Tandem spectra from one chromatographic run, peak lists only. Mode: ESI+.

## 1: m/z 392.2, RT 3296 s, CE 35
120.9:2 123.0:2 148.9:14 150.0:3 166.9:2 167.8:1 209.1:1 226.1:11 260.5:1 261.5:1 278.9:3 328.2:2 329.2:1 356.2:5 374.1:100 374.9:1

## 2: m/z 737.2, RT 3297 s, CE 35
206.9:11 255.1:2 291.1:3 336.9:2 351.0:39 369.0:100 399.3:2 403.4:9 421.4:6 458.1:3 512.9:7 551.1:3 562.8:5 565.3:5 572.2:1 574.1:2 575.1:3 600.4:1 613.2:4 620.2:7 633.9:7 639.4:6 641.7:2 646.5:8 664.6:3 665.2:2 674.2:5 677.9:5 688.8:2 691.2:8 700.6:8 701.7:3 710.9:3 718.2:14 719.2:10 737.6:3

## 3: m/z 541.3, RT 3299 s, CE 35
157.1:5 163.1:7 166.1:2 181.9:3 183.1:6 187.1:4 191.1:2 218.9:5 231.2:3 237.3:2 244.6:3 275.1:37 282.8:6 293.1:100 299.0:6 329.3:5 337.3:3 367.1:5 379.1:11 383.2:4 397.2:3 423.3:4 434.3:2 435.5:9 461.4:14 479.0:12 483.2:6 487.1:12 495.6:2 497.3:14 504.9:38 505.7:5 512.0:4 513.1:4 523.2:88 527.5:7

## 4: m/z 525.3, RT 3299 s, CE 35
156.0:2 157.1:3 158.9:3 161.0:2 165.1:4 171.1:3 173.0:5 175.1:3 177.1:3 179.1:2 185.1:10 187.1:1 189.0:3 193.2:2 199.0:6 201.0:9 203.0:2 211.1:3 217.1:3 221.3:1 231.2:3 241.2:10 243.2:2 259.2:100 261.2:4 277.2:11 283.3:2 287.1:2 301.1:2 319.3:1 367.3:1 387.1:3 427.2:3 463.1:1 489.2:2 507.3:7

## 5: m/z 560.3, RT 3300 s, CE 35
190.0:1 248.9:3 259.2:3 267.9:2 275.4:2 398.2:3 414.4:3 426.8:2 440.2:2 489.6:2 500.0:1 501.2:1 525.2:100 527.9:2 529.9:1 542.2:7 543.3:3 546.6:2

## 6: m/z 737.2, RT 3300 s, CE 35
207.1:31 211.9:4 225.2:2 228.2:5 291.3:6 332.9:2 351.1:69 368.5:9 369.1:100 421.3:6 453.1:4 461.0:5 464.5:3 517.4:6 529.4:5 547.3:7 557.0:2 560.3:8 565.2:24 574.8:13 587.9:5 619.1:3 620.8:5 638.6:3 657.3:11 663.7:4 667.4:5 675.6:5 679.0:3 685.0:3 691.2:5 701.6:4 704.4:2 706.5:3 718.0:5 719.5:14

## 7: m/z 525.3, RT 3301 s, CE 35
157.1:2 159.0:2 161.1:2 163.0:1 165.1:4 168.9:2 170.8:3 175.1:1 177.3:1 179.0:3 185.0:7 187.1:2 189.1:2 191.1:2 193.1:2 199.2:7 201.1:11 203.1:1 231.1:2 241.1:10 245.1:1 257.2:2 259.2:100 261.2:2 277.1:10 283.1:1 287.1:2 301.3:2 349.2:1 369.2:1 387.0:2 391.5:1 427.1:2 463.2:1 489.3:1 507.3:7

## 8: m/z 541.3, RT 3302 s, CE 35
159.2:6 165.1:5 171.0:3 195.8:4 201.3:4 257.3:7 269.1:2 275.2:59 293.2:100 323.2:4 339.0:9 345.3:7 355.4:3 361.9:4 365.3:8 377.8:5 379.0:3 382.1:3 383.3:3 397.2:4 410.5:4 423.3:3 451.1:4 455.5:6 461.0:17 467.4:5 487.1:12 493.3:3 497.4:3 505.2:31 505.8:2 514.3:8 523.2:54 524.2:5 527.5:3 539.7:2

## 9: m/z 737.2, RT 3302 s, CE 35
207.0:59 263.0:17 291.1:5 306.1:4 326.1:4 351.1:62 355.3:4 369.1:100 370.4:10 384.6:5 403.1:6 414.3:7 501.3:9 529.3:16 557.4:10 574.4:5 587.3:8 603.3:11 637.3:15 638.3:10 692.3:12 699.9:4 715.0:22 718.2:14 719.3:41 733.4:4

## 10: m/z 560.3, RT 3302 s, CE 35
237.0:1 259.1:2 361.9:1 392.0:2 397.9:2 407.3:2 409.1:2 412.3:1 417.1:1 431.3:3 474.1:2 485.3:1 486.4:1 497.1:1 499.9:3 500.9:1 507.3:2 514.1:1 515.1:3 517.3:1 525.2:100 525.8:2 526.8:2 532.0:1 540.1:2 542.4:11 552.3:3

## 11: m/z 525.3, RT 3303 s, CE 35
156.9:5 162.1:4 162.9:6 165.3:6 171.0:6 171.9:4 173.1:5 185.1:13 198.9:4 200.1:4 201.1:6 202.1:7 203.0:5 204.2:7 221.2:4 230.9:3 234.0:3 240.8:4 241.7:16 242.3:8 259.2:80 260.2:100 272.0:4 278.2:26 287.5:4 375.1:16 404.4:6 408.2:5 440.2:5 465.9:4 481.1:6 490.4:4 494.0:7 508.2:10 511.1:5 515.4:4

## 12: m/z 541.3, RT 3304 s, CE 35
165.1:6 177.2:4 183.1:7 191.2:7 199.2:3 217.1:2 229.4:5 239.1:11 245.2:4 257.2:20 275.2:44 285.3:3 293.2:100 309.1:5 313.0:3 353.1:5 378.1:4 379.2:8 387.3:6 398.8:4 401.4:3 443.1:10 444.6:5 461.2:5 462.3:4 479.2:8 481.2:5 495.5:3 505.2:33 509.4:13 510.3:9 523.1:60 524.0:9 525.3:3 527.6:15 532.7:9

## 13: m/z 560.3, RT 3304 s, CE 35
249.2:4 268.4:1 283.4:2 284.4:1 304.4:2 360.6:2 391.0:2 398.1:3 411.2:2 423.3:4 445.1:2 452.5:4 453.1:2 462.6:3 470.0:2 507.3:2 515.4:2 517.8:3 524.7:16 525.3:100 533.5:1 537.2:2 540.0:1 542.1:14 543.2:7 544.4:3 545.8:2 551.3:2

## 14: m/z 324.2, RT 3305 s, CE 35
212.1:4 268.1:100

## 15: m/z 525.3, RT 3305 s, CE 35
156.9:3 159.0:4 161.2:3 171.2:3 172.2:8 175.3:3 185.1:3 186.2:11 193.3:4 199.2:3 200.0:7 204.0:8 217.4:5 241.2:8 242.3:13 244.3:4 259.3:61 260.2:100 262.4:3 277.0:3 278.3:12 332.3:4 362.2:3 364.3:7 365.3:4 375.0:8 385.9:4 395.2:6 407.8:3 428.4:3 440.2:4 465.7:6 482.3:4 494.0:3 508.2:21 509.4:6

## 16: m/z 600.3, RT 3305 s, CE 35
179.1:2 180.1:2 187.1:1 256.0:1 257.3:1 275.1:8 276.3:9 285.1:1 286.1:1 293.2:5 294.2:2 308.2:2 309.2:2 368.2:4 369.2:12 454.4:1 471.3:39 472.3:100 526.3:1 529.1:1 555.2:1 557.0:2 563.1:2 583.3:15

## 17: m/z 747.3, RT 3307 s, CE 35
299.4:1 303.0:1 327.3:1 338.8:2 392.4:2 411.1:9 443.1:12 464.3:2 496.3:6 534.4:2 550.4:1 574.1:1 580.1:5 592.2:6 594.3:23 608.3:1 610.1:14 611.3:2 612.4:5 624.1:30 625.3:2 629.1:1 643.1:3 659.2:1 671.2:6 687.4:2 694.3:1 697.1:8 699.7:2 702.3:2 710.7:2 715.3:100 719.3:3 729.1:27 735.0:1 747.3:3

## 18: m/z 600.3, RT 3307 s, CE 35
179.0:4 274.1:1 275.3:4 276.3:5 293.1:2 294.2:3 299.1:1 308.1:4 326.2:1 368.3:3 369.3:8 378.8:1 401.1:1 454.7:2 457.2:1 471.3:27 472.3:100 541.2:1 582.9:2 583.5:5 584.1:1 589.3:2

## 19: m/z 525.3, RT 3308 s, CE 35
148.0:4 160.1:3 160.9:3 166.3:3 167.9:3 171.2:6 173.9:3 174.9:4 185.1:7 185.9:4 189.2:5 199.1:11 202.1:20 214.2:4 218.1:5 241.4:16 242.1:6 245.3:3 256.2:6 259.2:68 260.2:100 261.2:7 264.2:5 277.1:5 278.2:8 358.8:3 364.1:6 409.2:6 446.2:7 465.1:4 481.7:4 484.9:4 496.5:4 508.2:19 509.0:4 525.5:3

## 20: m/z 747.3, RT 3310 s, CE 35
307.1:1 315.2:1 411.2:7 415.0:1 425.2:1 443.3:4 476.4:1 508.2:4 533.7:1 550.4:2 551.3:2 566.4:1 580.1:3 592.1:6 594.2:28 610.1:8 611.8:1 612.4:5 624.2:67 625.2:3 626.1:2 647.8:1 659.8:2 671.4:7 685.5:1 687.5:1 697.3:8 703.3:2 708.3:3 711.2:2 714.5:2 715.3:100 729.1:35

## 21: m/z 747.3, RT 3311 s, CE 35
279.2:3 299.4:5 308.4:3 346.2:3 383.4:4 388.0:4 411.2:10 412.1:8 437.2:5 443.0:9 443.8:4 567.1:4 580.1:4 592.1:7 593.4:8 594.4:26 595.2:40 608.1:6 610.3:14 611.7:29 612.9:5 624.1:33 625.2:62 633.4:4 657.2:4 671.4:3 672.3:7 698.4:7 703.4:4 711.8:6 715.3:100 716.3:100 729.3:18 730.2:48 737.6:5 739.7:5

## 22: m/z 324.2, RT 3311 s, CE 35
212.0:4 268.1:100 306.1:2

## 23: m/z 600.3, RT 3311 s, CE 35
178.9:1 255.3:2 258.2:3 275.3:2 276.2:6 284.2:2 285.1:1 286.2:2 290.2:2 293.2:5 294.2:3 299.4:4 308.3:3 313.1:1 334.5:2 343.1:1 351.3:2 368.2:3 369.3:3 471.1:21 472.2:100 481.5:1 483.4:1 503.3:1 508.3:2 513.0:2 539.1:1 541.2:3 552.0:1 553.5:1 557.4:2 573.0:1 583.3:17

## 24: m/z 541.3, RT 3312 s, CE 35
166.1:5 221.2:6 233.2:5 248.1:6 258.1:16 260.3:7 275.1:44 276.3:36 293.1:41 294.3:87 295.5:5 324.0:8 334.2:8 336.5:5 368.9:6 380.1:13 381.1:5 385.5:5 409.6:7 416.2:8 446.2:10 450.2:12 464.1:5 470.1:19 477.3:6 482.3:17 494.8:12 495.9:5 500.7:12 505.0:8 505.9:13 514.1:5 514.9:6 524.1:100 525.1:39 533.0:18

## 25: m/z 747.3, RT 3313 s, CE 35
313.2:1 386.5:1 411.2:7 443.0:7 459.4:1 496.3:2 536.1:1 550.2:1 577.2:1 580.4:2 592.2:10 594.2:22 608.3:1 610.2:8 611.4:3 612.8:1 624.1:76 625.0:5 626.6:1 627.5:1 629.0:4 661.1:2 671.3:3 685.7:1 688.3:2 697.3:6 699.2:1 702.7:1 713.3:1 715.2:100 718.5:1 729.1:43

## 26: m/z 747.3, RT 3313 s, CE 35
371.0:2 385.5:2 411.2:9 442.8:4 443.8:3 465.1:3 476.5:3 496.9:2 508.2:2 550.9:3 579.9:4 592.3:3 593.3:7 594.1:9 595.2:29 607.3:2 610.2:2 611.3:4 612.1:4 613.4:3 624.1:23 625.2:53 630.8:2 643.3:2 644.4:4 671.3:2 672.4:8 684.1:3 687.3:4 688.5:3 698.3:6 715.1:59 716.4:100 729.2:16 730.2:41 730.9:4

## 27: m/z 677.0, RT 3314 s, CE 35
216.1:17 259.1:39 358.0:42 371.4:32 384.1:15 391.3:47 409.7:25 429.4:32 458.3:17 459.3:19 474.9:47 508.3:33 514.4:41 515.0:19 516.3:26 526.0:73 544.1:17 548.2:39 564.4:17 578.4:18 586.2:17 601.4:15 604.1:18 615.3:47 617.0:25 622.8:17 628.4:32 633.3:17 639.1:22 640.4:47 641.3:68 644.6:33 646.1:28 649.3:25 658.2:100 659.3:95

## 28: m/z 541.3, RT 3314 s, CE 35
182.2:6 191.0:6 201.9:8 220.2:7 227.4:9 233.3:16 248.5:5 251.0:8 258.2:9 275.3:64 276.2:73 293.1:46 294.3:93 311.1:6 324.1:15 329.2:5 356.9:5 359.4:12 383.8:8 393.2:6 395.1:5 397.2:8 398.3:12 407.8:7 440.3:5 454.2:9 462.3:6 470.4:7 480.5:9 482.2:8 488.1:5 492.9:9 506.3:18 524.1:100 525.0:27 533.0:6

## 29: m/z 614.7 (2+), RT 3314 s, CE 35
300.4:5 301.9:5 313.3:14 315.2:25 327.2:6 331.1:13 357.0:8 367.7:7 371.3:8 392.9:5 403.0:8 436.3:6 453.0:10 464.4:10 466.2:38 468.1:6 474.5:6 480.5:9 492.2:100 494.2:23 511.1:5 516.8:9 540.4:13 543.5:14 555.2:16 559.7:6 561.2:7 566.0:5 570.9:14 579.2:6 582.2:9 583.4:4 596.2:19 597.4:16 600.9:9 632.0:5

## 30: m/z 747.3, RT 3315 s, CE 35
306.0:2 342.0:6 412.3:6 442.8:6 476.1:2 494.9:6 508.5:3 510.1:5 529.4:3 560.4:4 567.9:3 580.1:11 585.5:3 592.2:9 593.2:7 594.2:7 595.4:10 598.1:3 608.3:4 610.0:11 611.2:4 613.1:3 624.2:67 625.2:100 641.5:6 657.6:5 671.8:14 673.1:3 675.5:3 697.5:12 698.2:6 715.4:62 716.3:83 719.9:4 729.2:6 730.3:77

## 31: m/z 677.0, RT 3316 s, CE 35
253.2:10 294.0:11 333.1:13 352.4:15 374.2:31 375.0:8 407.4:6 409.1:23 465.3:8 505.0:17 514.2:18 523.1:17 524.4:70 526.3:29 533.4:12 542.4:14 561.0:6 572.9:21 577.6:8 587.1:27 589.5:4 609.2:10 616.2:44 618.2:8 630.7:18 633.4:36 639.2:29 642.3:9 644.9:15 657.2:43 658.2:100 659.0:32 662.2:28 677.0:9

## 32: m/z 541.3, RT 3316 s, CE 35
181.2:11 183.9:6 187.1:18 201.9:8 217.1:10 219.4:11 235.2:7 256.9:8 258.1:6 275.3:55 276.3:97 293.4:52 294.2:50 306.1:16 337.6:9 361.0:12 380.2:9 383.1:10 394.3:7 412.1:6 435.1:9 452.4:15 459.3:6 470.0:9 476.4:20 477.6:9 487.7:7 488.3:34 496.3:11 501.0:6 506.2:12 514.3:6 523.4:53 524.2:100 525.7:15 526.8:8

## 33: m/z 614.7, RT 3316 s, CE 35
180.0:2 271.0:3 274.3:2 298.4:3 301.1:4 302.2:6 313.2:5 315.1:21 327.2:11 331.2:4 345.3:5 349.1:2 371.2:6 392.5:9 424.2:3 427.2:3 434.1:2 448.2:6 458.2:3 462.1:2 466.3:6 468.4:13 474.0:3 480.2:7 492.3:100 494.3:5 516.4:5 541.0:4 551.0:7 556.2:2 564.5:3 573.3:7 582.1:3 587.3:3 596.2:5 597.3:17

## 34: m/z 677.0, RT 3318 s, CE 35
210.0:7 268.2:8 290.4:6 305.2:10 354.2:6 362.9:7 370.3:6 379.5:13 411.2:6 428.4:23 443.2:17 502.9:12 509.3:6 519.5:11 529.4:36 532.4:13 535.1:18 555.4:7 572.4:15 591.1:43 593.5:19 617.7:22 620.9:15 627.4:18 633.5:36 636.1:33 639.2:21 640.7:9 641.5:28 644.2:34 652.2:9 655.1:19 658.6:100 659.4:56 662.4:13 667.8:61

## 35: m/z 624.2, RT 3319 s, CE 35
341.1:1 373.1:2 385.2:1 411.2:2 443.1:4 488.3:3 512.0:1 520.1:4 542.8:1 551.1:4 592.1:100 596.3:5 606.1:4

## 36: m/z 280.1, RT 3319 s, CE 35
234.1:70 252.2:1 262.0:100

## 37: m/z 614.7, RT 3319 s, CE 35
210.0:3 211.1:3 243.3:4 285.2:3 307.2:5 313.4:3 315.1:23 325.3:3 327.1:9 329.2:2 371.2:3 380.3:3 391.4:4 414.1:4 423.1:7 428.2:4 443.3:4 446.4:3 462.3:5 466.1:14 468.2:5 492.2:100 494.3:15 497.3:3 499.3:4 516.4:11 534.2:11 548.6:5 568.2:11 570.0:3 572.5:6 582.1:7 587.4:3 596.5:38 597.5:12 605.0:3

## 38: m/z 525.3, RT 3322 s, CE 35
157.0:4 159.1:2 165.0:3 171.1:5 173.0:2 175.1:3 179.1:3 185.1:6 189.1:5 191.1:2 199.2:6 201.1:7 203.2:3 207.3:2 213.1:2 221.0:3 241.2:12 257.1:2 259.2:100 259.8:2 261.3:2 277.2:11 285.0:2 287.0:2 293.2:2 295.3:2 313.2:2 351.2:2 369.2:2 389.4:2 397.1:3 465.9:2 471.2:3 481.4:4 489.3:5 507.3:9

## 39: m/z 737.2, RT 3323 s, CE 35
207.0:35 248.3:3 277.0:5 289.1:4 351.0:37 369.0:100 386.7:3 408.4:9 411.2:15 470.3:15 476.5:11 515.5:8 531.2:4 533.9:12 565.3:6 574.8:18 575.5:5 579.5:3 589.2:11 615.4:16 623.2:12 638.2:3 639.3:24 646.3:9 653.3:10 691.2:5 693.4:23 698.6:9 700.9:15 704.3:8 709.4:4 718.2:23 719.2:44 719.8:16 720.8:6 737.4:13

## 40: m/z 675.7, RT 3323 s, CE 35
201.2:7 325.3:13 376.9:16 397.1:9 410.2:18 417.3:7 428.5:18 436.3:9 448.4:11 492.4:8 494.8:12 500.9:6 513.0:7 534.1:10 536.0:10 541.5:7 546.3:11 552.5:26 556.5:24 572.3:20 576.9:40 581.3:16 586.2:13 588.5:20 596.4:9 612.3:13 628.7:8 630.0:9 632.5:18 637.3:7 639.1:41 643.2:29 655.2:38 657.0:100 658.1:70 660.3:14

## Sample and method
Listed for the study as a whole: Daucus carota, Capsicum annuum, Malus pumila, Brassica oleracea var. italica
Acquired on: LTQ-FT (Thermo Fisher Scientific)
Sample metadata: tissue: shoot; organism: Brassica rapa var. pekinensis; isolate: KDRI2022_SE62_KP005
Project: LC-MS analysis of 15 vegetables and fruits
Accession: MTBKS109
